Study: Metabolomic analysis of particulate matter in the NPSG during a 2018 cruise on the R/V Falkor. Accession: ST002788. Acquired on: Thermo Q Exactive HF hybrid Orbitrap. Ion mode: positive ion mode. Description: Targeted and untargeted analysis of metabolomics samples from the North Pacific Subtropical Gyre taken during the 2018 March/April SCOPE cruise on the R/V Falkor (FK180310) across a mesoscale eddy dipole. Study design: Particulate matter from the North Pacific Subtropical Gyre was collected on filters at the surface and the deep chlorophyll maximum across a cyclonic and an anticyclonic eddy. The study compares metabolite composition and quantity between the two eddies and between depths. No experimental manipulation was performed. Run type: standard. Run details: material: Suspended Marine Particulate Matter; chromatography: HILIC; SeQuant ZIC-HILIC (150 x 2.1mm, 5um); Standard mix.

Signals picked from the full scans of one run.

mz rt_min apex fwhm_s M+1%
320.170 17.88 2.7e4 17 -
232.191 17.88 2.4e4 6 -
364.196 17.88 2.3e4 5 -
187.144 17.90 3.5e4 37 -
126.091 17.90 3.5e4 5 -
105.034 17.90 2.6e4 8 -
103.087 17.91 4.0e4 95 -
353.981 17.91 3.1e4 11 -
222.149 17.91 2.6e4 10 -
126.103 17.91 2.6e4 10 -
336.326 17.93 4.1e4 123 -
244.191 17.93 3.6e4 30 -
269.138 17.93 3.5e4 74 -
128.107 17.93 3.3e4 73 -
415.982 17.93 3.3e4 8 -
241.107 17.93 3.2e4 7 -
145.028 17.93 3.1e4 23 -
229.107 17.93 2.9e4 5 -
278.212 17.93 2.7e4 26 -
102.029 17.93 2.5e4 7 -
122.689 17.93 2.4e4 5 -
227.201 17.93 2.3e4 6 -
396.037 17.93 2.2e4 5 -
329.964 17.94 4.1e4 149 -
108.081 17.94 3.0e4 11 -
113.096 17.94 3.0e4 26 -
284.295 17.96 3.1e4 14 -
131.082 17.96 2.3e4 6 -
496.918 17.97 3.3e4 48 -
416.979 17.97 2.7e4 11 -
151.097 17.97 2.7e4 5 -
98.069 17.99 3.1e4 29 -
499.952 17.99 2.9e4 13 -
136.087 17.99 2.7e4 12 -
165.064 18.00 5.8e4 37 -
167.071 18.02 3.4e4 18 -
249.185 18.02 3.0e4 6 -
172.097 18.05 3.2e4 39 -
192.954 18.05 3.2e4 9 -
172.153 18.07 3.6e4 61 -
219.989 18.07 3.3e4 9 -
178.023 18.07 2.3e4 6 -
179.143 18.08 4.2e4 30 -
168.102 18.08 3.5e4 19 -
353.981 18.08 3.0e4 45 -
122.060 18.08 2.7e4 11 -
207.018 18.08 2.6e4 12 -
202.180 18.08 2.6e4 33 -
98.097 18.08 2.4e4 14 -
143.003 18.08 2.4e4 10 -
143.040 18.10 3.5e4 31 -
114.055 18.10 3.4e4 102 -
234.185 18.10 2.9e4 16 -
223.133 18.11 4.2e4 100 -
177.091 18.11 3.4e4 12 -
151.097 18.11 3.3e4 13 -
84.045 18.11 3.1e4 55 -
191.957 18.11 3.0e4 11 -
132.066 18.11 2.8e4 12 -
269.175 18.11 2.6e4 8 -
222.149 18.11 2.6e4 19 -
228.123 18.11 2.5e4 9 -
207.073 18.11 2.5e4 9 -
140.082 18.13 5.7e4 174 -
178.123 18.13 3.0e4 19 -
117.066 18.13 2.4e4 5 -
186.185 18.14 2.9e4 5 -
106.038 18.14 2.9e4 16 -
112.087 18.16 4.9e4 74 -
165.128 18.16 3.4e4 33 -
122.547 18.17 4.0e4 37 -
244.191 18.17 3.9e4 12 -
603.894 18.17 3.3e4 6 -
249.185 18.19 3.5e4 62 -
499.952 18.19 2.5e4 6 -
278.212 18.19 2.5e4 9 -
217.006 18.20 5.8e4 54 -
149.133 18.20 3.5e4 10 -
284.295 18.20 3.3e4 42 -
169.134 18.20 3.3e4 65 -
648.886 18.20 2.8e4 22 -
85.051 18.20 2.7e4 19 -
83.086 18.20 2.6e4 15 -
113.096 18.22 3.2e4 10 -
273.133 18.22 2.6e4 8 -
376.233 18.23 3.5e4 39 -
192.954 18.23 3.0e4 9 -
246.134 18.23 2.6e4 23 -
128.082 18.25 2.8e4 15 -
140.067 18.25 2.3e4 7 -
123.394 18.28 2.9e4 11 -
128.954 18.29 3.4e4 6 -
152.107 18.29 3.1e4 22 -
141.139 18.29 2.8e4 7 -
176.026 18.31 9.3e4 463 -
167.143 18.31 3.3e4 53 -
137.060 18.31 3.1e4 12 -
122.689 18.31 3.0e4 10 -
269.175 18.31 2.9e4 6 -
122.060 18.31 2.9e4 8 -
